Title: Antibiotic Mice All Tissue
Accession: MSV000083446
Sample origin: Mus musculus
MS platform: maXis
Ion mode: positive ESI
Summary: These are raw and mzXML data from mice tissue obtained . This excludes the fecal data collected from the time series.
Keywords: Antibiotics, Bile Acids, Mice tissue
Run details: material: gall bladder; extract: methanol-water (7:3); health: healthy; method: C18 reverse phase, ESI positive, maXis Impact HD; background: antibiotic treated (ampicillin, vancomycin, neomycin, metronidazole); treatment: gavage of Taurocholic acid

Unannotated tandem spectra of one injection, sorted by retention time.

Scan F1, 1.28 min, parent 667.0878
mz = [318.1270, 354.9321, 539.9792, 558.0095, 619.6069, 621.9596, 622.0310, 623.0370]
RelativeIntensity = [7, 7, 9, 9, 5, 13, 100, 33]

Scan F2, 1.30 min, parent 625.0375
mz = [331.9544, 351.9567, 393.9706, 413.9773, 415.9722, 455.9878, 475.9932, 477.9879, 540.0083, 541.0065, 558.0179, 622.0283, 623.0314]
RelativeIntensity = [3, 2, 5, 2, 2, 3, 4, 7, 16, 4, 5, 100, 27]

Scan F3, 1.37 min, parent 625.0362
mz = [393.9687, 413.9749, 455.9859, 475.9928, 477.9924, 540.0062, 541.0073, 558.0177, 622.0292, 623.0337]
RelativeIntensity = [3, 3, 3, 4, 5, 13, 2, 3, 100, 27]

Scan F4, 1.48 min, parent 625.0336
mz = [393.9700, 455.9816, 475.9978, 477.9911, 540.0090, 541.0116, 558.0202, 622.0305, 623.0358]
RelativeIntensity = [3, 2, 3, 4, 12, 3, 5, 100, 27]

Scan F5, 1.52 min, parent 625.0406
mz = [331.9532, 351.9580, 393.9683, 413.9810, 415.9718, 455.9861, 457.9777, 475.9920, 477.9878, 540.0046, 541.0056, 558.0122, 622.0284, 623.0319]
RelativeIntensity = [3, 2, 5, 3, 3, 5, 2, 4, 9, 19, 4, 4, 100, 26]

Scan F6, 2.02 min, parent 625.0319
mz = [351.9580, 393.9717, 413.9787, 415.9713, 455.9855, 475.9935, 477.9871, 540.0047, 541.0079, 558.0167, 622.0286, 623.0312]
RelativeIntensity = [2, 4, 2, 3, 3, 3, 6, 15, 2, 4, 100, 25]

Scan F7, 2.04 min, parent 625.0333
mz = [393.9735, 413.9785, 415.9727, 455.9907, 475.9965, 477.9893, 540.0067, 541.0067, 558.0219, 622.0300, 623.0337]
RelativeIntensity = [3, 2, 2, 2, 3, 6, 12, 3, 4, 100, 24]

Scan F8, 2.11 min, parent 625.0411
mz = [393.9694, 415.9720, 455.9904, 475.9994, 477.9904, 540.0076, 541.0104, 558.0194, 622.0310, 623.0328]
RelativeIntensity = [2, 3, 3, 3, 6, 15, 4, 4, 100, 26]

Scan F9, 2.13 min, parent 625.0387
mz = [393.9719, 413.9772, 415.9737, 455.9875, 475.9958, 477.9887, 540.0096, 541.0107, 558.0188, 622.0312, 623.0355]
RelativeIntensity = [3, 3, 2, 3, 3, 6, 11, 2, 4, 100, 30]

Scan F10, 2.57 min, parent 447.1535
mz = [101.0419, 116.0150, 124.0749, 127.0591, 140.0707, 144.0113, 162.0171, 170.0744, 172.0426, 180.0511, 197.0734, 198.0567, 215.0843, 302.0935]
RelativeIntensity = [26, 14, 14, 18, 22, 18, 15, 25, 100, 14, 14, 38, 23, 13]

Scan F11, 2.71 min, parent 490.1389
mz = [91.0557, 105.0688, 115.0651, 133.0634, 134.0717, 146.0639, 152.0597, 161.0596, 162.0626, 179.0482, 180.0873, 193.0866, 250.1337, 305.0772]
RelativeIntensity = [8, 7, 8, 38, 6, 17, 6, 100, 14, 7, 16, 27, 6, 6]

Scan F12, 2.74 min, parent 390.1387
mz = [106.0728, 119.0775, 123.0434, 124.0440, 133.0549, 151.0723, 161.0631, 179.0685, 180.0764, 188.0829, 203.0713, 255.0621, 259.0776]
RelativeIntensity = [4, 3, 16, 6, 3, 5, 10, 100, 14, 3, 6, 4, 6]

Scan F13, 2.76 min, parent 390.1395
mz = [123.0462, 124.0482, 133.0643, 137.0251, 144.0238, 147.0814, 151.0732, 161.0598, 179.0401, 179.0706, 180.0708, 197.0659, 198.0869, 214.0448]
RelativeIntensity = [15, 8, 6, 7, 7, 7, 21, 19, 9, 100, 11, 7, 8, 7]

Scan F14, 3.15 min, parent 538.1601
mz = [170.0703, 241.0728, 242.0784, 243.0773, 275.0568, 299.0532, 303.1723, 339.1329, 358.1141, 362.0924, 377.1459, 404.1079, 409.1128, 538.1578]
RelativeIntensity = [4, 100, 18, 6, 8, 4, 3, 4, 6, 14, 5, 16, 3, 11]

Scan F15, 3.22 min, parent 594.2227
mz = [116.0705, 136.0717, 151.0330, 151.0498, 169.0443, 197.0418, 199.1184, 200.1197, 217.1185, 218.1252, 283.1053, 332.1199, 380.2087, 515.1718]
RelativeIntensity = [5, 11, 7, 7, 17, 33, 8, 7, 100, 8, 4, 6, 6, 5]

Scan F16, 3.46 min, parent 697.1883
mz = [145.0255, 177.0548, 178.0573, 179.0597, 265.1530, 266.1561, 345.1098, 441.1948, 442.2063, 521.1166, 521.1631, 617.2412]
RelativeIntensity = [3, 100, 12, 3, 12, 4, 14, 9, 4, 3, 5, 2]

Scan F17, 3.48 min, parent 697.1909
mz = [117.0354, 145.0259, 177.0550, 178.0571, 189.9871, 265.1522, 266.1511, 292.1420, 345.1074, 346.1156, 441.1945, 442.2079, 521.1476]
RelativeIntensity = [3, 8, 100, 7, 2, 17, 2, 2, 13, 2, 11, 4, 2]

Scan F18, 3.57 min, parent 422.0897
mz = [113.0218, 159.0695, 173.0838, 184.0713, 203.0518, 204.0472, 212.0707, 213.0728, 228.1033, 229.1038, 231.0357, 246.0556, 247.0592, 248.0625]
RelativeIntensity = [5, 7, 9, 5, 6, 19, 40, 14, 6, 5, 7, 100, 13, 8]

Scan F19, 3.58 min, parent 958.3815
mz = [298.0502, 299.0551, 300.0563, 352.0606, 427.0941, 428.0998, 429.0934, 430.0950, 514.2858, 532.2908]
RelativeIntensity = [31, 6, 3, 2, 100, 22, 15, 2, 3, 2]

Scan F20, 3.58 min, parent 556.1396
mz = [130.0523, 145.1116, 147.0774, 148.0017, 149.0064, 199.0736, 233.0529, 241.0166, 298.0572, 411.2609, 429.2522, 500.2427, 518.2496, 536.2665]
RelativeIntensity = [14, 9, 11, 100, 10, 15, 10, 9, 9, 9, 17, 12, 12, 9]

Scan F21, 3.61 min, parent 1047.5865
mz = [460.2487, 462.2659, 478.2616, 479.2654, 480.2780, 481.2794, 494.2571, 496.2737, 497.2762, 498.2842, 512.2684, 514.2827, 516.2958, 532.2925]
RelativeIntensity = [24, 24, 54, 19, 100, 30, 19, 94, 29, 27, 21, 51, 20, 43]

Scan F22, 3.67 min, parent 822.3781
mz = [462.2643, 463.2650, 480.2796, 481.2820, 482.2934, 484.1035, 498.2910, 499.2787, 516.3038, 538.1153, 613.0722, 613.1615, 614.1644, 615.1564]
RelativeIntensity = [17, 7, 100, 36, 7, 8, 25, 10, 14, 6, 7, 98, 33, 10]

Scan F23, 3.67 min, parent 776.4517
mz = [126.0217, 337.2528, 355.2629, 462.2670, 463.2710, 464.2693, 480.2777, 481.2805, 482.2799, 498.2889, 499.2913, 516.2995, 517.3017]
RelativeIntensity = [3, 3, 2, 20, 6, 2, 100, 29, 10, 22, 7, 8, 2]

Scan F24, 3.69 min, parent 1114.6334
mz = [166.0875, 480.2748, 498.3085, 499.2826, 516.3021, 517.3071, 681.3777, 682.2765, 682.3706, 683.3784, 684.3841, 1031.5878, 1032.6123, 1033.5833]
RelativeIntensity = [31, 25, 12, 5, 11, 6, 100, 6, 25, 15, 8, 39, 21, 14]

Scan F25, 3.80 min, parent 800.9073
mz = [126.0203, 128.0160, 159.1129, 337.2581, 355.2527, 462.2667, 463.2761, 480.1887, 480.2761, 481.2803, 482.2783, 498.2848, 516.1875, 517.2156]
RelativeIntensity = [17, 4, 5, 9, 4, 19, 10, 5, 100, 32, 5, 13, 14, 4]

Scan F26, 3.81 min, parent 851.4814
mz = [110.0711, 156.0764, 157.0811, 462.2632, 480.1900, 480.2784, 481.2783, 482.2626, 482.2954, 498.2870, 499.2898, 516.3031, 671.3743, 672.3633]
RelativeIntensity = [9, 100, 11, 6, 2, 34, 15, 2, 3, 10, 2, 5, 5, 3]

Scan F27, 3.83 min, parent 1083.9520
mz = [156.0761, 462.2638, 480.2769, 481.2874, 498.2756, 499.2943, 516.2957, 671.2922, 671.3661, 672.3619, 673.3682, 1031.5880, 1032.6084, 1033.5966]
RelativeIntensity = [100, 10, 65, 23, 17, 10, 21, 9, 63, 31, 16, 54, 29, 27]

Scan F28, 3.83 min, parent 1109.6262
mz = [156.0767, 157.0802, 463.8398, 480.2721, 482.2728, 516.2684, 671.3649, 672.3712, 673.3706, 1031.5931, 1032.5986, 1033.6062]
RelativeIntensity = [100, 5, 4, 14, 4, 6, 55, 23, 13, 17, 11, 7]

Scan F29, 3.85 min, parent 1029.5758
mz = [126.0233, 337.2562, 355.2661, 462.2668, 463.2675, 480.2746, 481.2794, 482.2785, 496.2652, 498.2803, 499.2883, 516.2849]
RelativeIntensity = [4, 3, 2, 20, 5, 100, 25, 6, 4, 21, 5, 8]

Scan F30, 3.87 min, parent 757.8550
mz = [337.2565, 355.0745, 355.2611, 356.0673, 409.0901, 462.2596, 462.2775, 480.2826, 481.2803, 482.2830, 484.1233, 485.1289, 486.1155, 498.2960]
RelativeIntensity = [5, 31, 5, 8, 7, 12, 13, 70, 12, 6, 100, 19, 13, 12]

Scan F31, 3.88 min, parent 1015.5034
mz = [448.2635, 480.2764, 481.2787, 482.2774, 484.1193, 485.1135, 486.0959, 498.2791, 500.3027, 502.2771, 516.2924, 517.3039, 999.4247, 1000.4134]
RelativeIntensity = [4, 45, 10, 9, 100, 23, 9, 15, 4, 7, 6, 4, 13, 5]

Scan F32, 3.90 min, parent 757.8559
mz = [126.0229, 355.0739, 409.0837, 460.2595, 462.2641, 463.2720, 480.2762, 481.2488, 481.2824, 484.1190, 485.1199, 486.1155, 498.2869, 516.3000]
RelativeIntensity = [4, 23, 4, 5, 16, 5, 45, 4, 14, 100, 15, 5, 9, 12]

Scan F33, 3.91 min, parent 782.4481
mz = [126.0229, 335.2441, 460.2512, 462.2690, 478.2611, 480.2778, 481.2742, 483.2788, 496.2568, 498.2787, 514.2955, 516.3040, 533.3163, 538.2819]
RelativeIntensity = [6, 6, 6, 11, 15, 100, 25, 7, 9, 17, 8, 9, 5, 25]

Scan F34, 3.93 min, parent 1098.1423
mz = [133.0977, 480.2776, 496.2777, 498.2971, 499.3148, 516.2912, 646.3839, 647.3723, 648.3887, 649.3939, 650.3977, 1031.5959, 1032.5986, 1033.5836]
RelativeIntensity = [80, 26, 11, 23, 10, 21, 36, 11, 100, 47, 11, 49, 38, 16]

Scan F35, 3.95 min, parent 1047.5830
mz = [460.2534, 478.2620, 479.2652, 480.2667, 496.2728, 497.2764, 498.2780, 514.2825, 515.2869, 516.2823, 532.2933, 533.2960, 534.2964, 1045.5748]
RelativeIntensity = [5, 100, 28, 11, 69, 21, 6, 72, 22, 7, 62, 17, 7, 4]

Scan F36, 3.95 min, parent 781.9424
mz = [460.2516, 462.2691, 478.2611, 479.2667, 480.2752, 481.2793, 496.2722, 497.2769, 498.2856, 514.2830, 515.2883, 516.2905, 532.2929, 533.2981]
RelativeIntensity = [10, 12, 91, 30, 41, 12, 100, 29, 15, 49, 13, 7, 29, 8]

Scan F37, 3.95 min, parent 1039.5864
mz = [478.2632, 480.2796, 496.2737, 497.2727, 498.2792, 514.2847, 515.2888, 532.2940, 533.2967, 534.2963, 1027.5569, 1029.5763, 1030.5883, 1031.5852]
RelativeIntensity = [23, 17, 100, 34, 18, 64, 19, 92, 23, 12, 14, 22, 10, 15]

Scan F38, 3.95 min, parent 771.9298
mz = [460.2520, 462.2676, 463.2688, 478.2626, 479.2666, 480.2781, 481.2803, 496.2722, 497.2755, 498.2846, 499.2899, 514.2838, 515.2883, 516.2978]
RelativeIntensity = [5, 23, 8, 28, 9, 52, 16, 100, 30, 24, 7, 22, 7, 5]

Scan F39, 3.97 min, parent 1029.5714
mz = [460.2515, 462.2668, 463.2705, 478.2626, 479.2665, 480.2769, 481.2814, 496.2737, 497.2770, 498.2831, 499.2874, 514.2844, 515.2879, 516.2935]
RelativeIntensity = [7, 11, 3, 22, 7, 20, 5, 100, 29, 16, 3, 16, 5, 3]

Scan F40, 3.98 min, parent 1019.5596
mz = [464.2831, 465.2822, 480.2770, 482.2911, 496.2720, 497.2756, 498.2837, 499.2890, 500.2941, 514.2831, 515.2828, 516.2952, 517.2991, 1015.5927]
RelativeIntensity = [59, 32, 49, 27, 100, 40, 65, 24, 22, 40, 24, 54, 24, 31]

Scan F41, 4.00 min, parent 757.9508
mz = [337.2523, 462.2665, 463.2688, 464.2822, 465.2851, 466.2803, 480.2799, 481.2821, 482.2903, 498.2874, 499.2853, 500.2859, 500.3047, 516.2952]
RelativeIntensity = [16, 68, 24, 100, 38, 7, 38, 16, 25, 45, 7, 7, 8, 18]

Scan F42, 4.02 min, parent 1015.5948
mz = [337.2523, 338.2603, 462.2680, 463.2691, 464.2745, 465.2767, 480.2788, 481.2798, 482.2831, 498.2877, 499.2930, 500.2924, 516.3000, 517.3018]
RelativeIntensity = [5, 3, 100, 28, 14, 2, 63, 22, 6, 63, 20, 7, 24, 7]

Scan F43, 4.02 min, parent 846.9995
mz = [147.1121, 462.2657, 463.2660, 480.2768, 481.2821, 498.2876, 499.2884, 500.2919, 516.2971, 517.3026, 662.4026, 663.4050, 664.4038, 665.4062]
RelativeIntensity = [35, 22, 7, 26, 8, 38, 11, 3, 25, 5, 100, 44, 13, 5]

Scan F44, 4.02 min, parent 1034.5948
mz = [337.2515, 462.2663, 463.2696, 464.2675, 480.2768, 481.2798, 482.2789, 498.2873, 499.2907, 500.2893, 516.2983, 517.3016, 1031.5890, 1032.5946]
RelativeIntensity = [6, 100, 32, 10, 89, 29, 8, 91, 30, 9, 47, 16, 33, 22]

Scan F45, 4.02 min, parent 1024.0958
mz = [462.2686, 480.2806, 481.2812, 498.2881, 499.2927, 500.2906, 516.2975, 517.2994, 518.3007, 1013.5785, 1015.5925, 1016.6047, 1017.6083, 1018.5939]
RelativeIntensity = [20, 54, 15, 74, 23, 8, 100, 32, 9, 8, 42, 18, 12, 6]

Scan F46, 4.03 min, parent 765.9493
mz = [337.2493, 338.2556, 462.2644, 463.2696, 464.2742, 465.2735, 480.2744, 481.2776, 482.2863, 498.2862, 499.2859, 500.3080, 516.3002, 517.2966]
RelativeIntensity = [17, 5, 100, 29, 17, 5, 90, 34, 11, 78, 21, 6, 47, 12]

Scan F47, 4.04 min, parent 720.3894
mz = [146.0590, 188.0706, 189.0729, 205.0970, 206.1004, 227.1425, 319.2421, 337.2440, 338.2667, 462.2656, 463.2685, 464.2783, 480.2824, 498.3037]
RelativeIntensity = [3, 100, 14, 99, 13, 2, 2, 5, 2, 32, 7, 2, 6, 2]

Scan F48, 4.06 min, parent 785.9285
mz = [85.0618, 337.2510, 462.2655, 463.2348, 463.2717, 464.2705, 480.2762, 481.2816, 498.2862, 499.2820, 516.3038, 520.2527, 538.2817, 539.2722]
RelativeIntensity = [12, 13, 100, 8, 32, 15, 66, 35, 57, 21, 49, 9, 29, 12]

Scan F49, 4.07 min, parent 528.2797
mz = [126.0236, 319.2404, 337.2522, 338.2528, 462.2699, 463.2711, 474.2526, 484.2412, 485.2402, 486.2396, 502.2524, 503.2491, 520.2584, 521.2523]
RelativeIntensity = [11, 9, 29, 10, 100, 25, 9, 33, 19, 10, 28, 13, 22, 13]

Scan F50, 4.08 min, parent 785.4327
mz = [337.2525, 338.2561, 462.2682, 463.2723, 464.2687, 480.2782, 481.2798, 482.2835, 498.2915, 499.2918, 500.2884, 516.2996, 517.3010, 538.2844]
RelativeIntensity = [13, 4, 100, 31, 12, 51, 14, 5, 33, 9, 5, 20, 6, 4]

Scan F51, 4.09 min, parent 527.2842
mz = [208.0628, 337.2527, 338.2598, 462.2680, 463.2729, 464.2701, 484.2364, 485.2398, 502.2494, 503.2555, 504.2473, 520.2587, 521.2617, 522.2574]
RelativeIntensity = [8, 24, 8, 100, 29, 8, 43, 16, 19, 8, 7, 24, 10, 9]

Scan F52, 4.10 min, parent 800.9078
mz = [337.2454, 338.2589, 462.2705, 463.2678, 480.2750, 481.2841, 498.2889, 499.3293, 516.3015, 517.3078, 534.2000, 571.2203, 576.3161, 780.4338]
RelativeIntensity = [6, 6, 100, 22, 58, 22, 54, 7, 16, 13, 6, 6, 9, 6]

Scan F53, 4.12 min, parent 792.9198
mz = [337.2512, 462.2667, 463.2722, 464.2666, 465.2687, 480.2780, 481.2823, 482.2809, 498.2901, 499.2930, 500.2234, 500.2938, 516.2966, 517.3069]
RelativeIntensity = [10, 100, 32, 14, 4, 71, 19, 5, 46, 13, 3, 4, 17, 7]

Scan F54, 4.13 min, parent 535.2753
mz = [319.2396, 337.2543, 338.2551, 462.2671, 463.2702, 464.2700, 480.2783, 481.2454, 500.2142, 501.2164, 502.2458, 518.2245, 519.2300, 520.2580]
RelativeIntensity = [6, 23, 5, 100, 32, 8, 10, 6, 25, 9, 6, 15, 6, 9]

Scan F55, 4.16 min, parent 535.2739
mz = [126.0216, 319.2420, 337.2521, 338.2556, 462.2672, 463.2709, 464.2722, 480.2785, 481.2414, 481.7445, 500.2157, 501.2174, 518.2272, 519.2268]
RelativeIntensity = [3, 4, 20, 7, 100, 28, 9, 8, 8, 5, 28, 9, 16, 5]

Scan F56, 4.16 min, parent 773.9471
mz = [319.2395, 337.2526, 462.2693, 463.2733, 464.2666, 480.2790, 481.2819, 482.2758, 498.2910, 499.2921, 500.2943, 516.3027, 517.3051, 518.3024]
RelativeIntensity = [2, 12, 100, 33, 8, 72, 18, 7, 59, 16, 6, 34, 10, 3]

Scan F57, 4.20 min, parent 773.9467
mz = [337.2689, 462.2846, 463.2889, 464.2824, 465.2885, 480.2969, 481.2996, 482.2959, 498.3075, 499.3097, 500.3092, 516.3165, 517.3220, 518.3281]
RelativeIntensity = [8, 100, 26, 9, 2, 71, 20, 7, 71, 21, 7, 39, 13, 5]

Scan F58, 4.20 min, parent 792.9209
mz = [337.2475, 462.2548, 463.2560, 464.2588, 480.1892, 480.2651, 481.2699, 482.2637, 498.1967, 498.2743, 499.2746, 516.1974, 516.2822, 517.2916]
RelativeIntensity = [8, 100, 26, 8, 15, 59, 25, 6, 11, 71, 17, 6, 27, 8]

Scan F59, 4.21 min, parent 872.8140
mz = [337.2468, 462.2649, 463.2696, 464.2627, 480.2790, 481.2334, 481.2908, 482.2869, 498.2263, 498.2878, 499.2911, 500.2957, 516.3036, 517.3065]
RelativeIntensity = [11, 100, 19, 10, 88, 8, 14, 12, 7, 71, 28, 10, 53, 24]

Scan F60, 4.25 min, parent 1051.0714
mz = [462.2688, 463.2686, 480.2775, 482.2845, 498.2872, 499.2937, 500.2937, 516.3005, 517.3041, 518.2995, 1031.5940, 1032.6018, 1033.5952, 1051.0870]
RelativeIntensity = [35, 15, 40, 10, 100, 29, 12, 78, 16, 9, 75, 45, 14, 9]
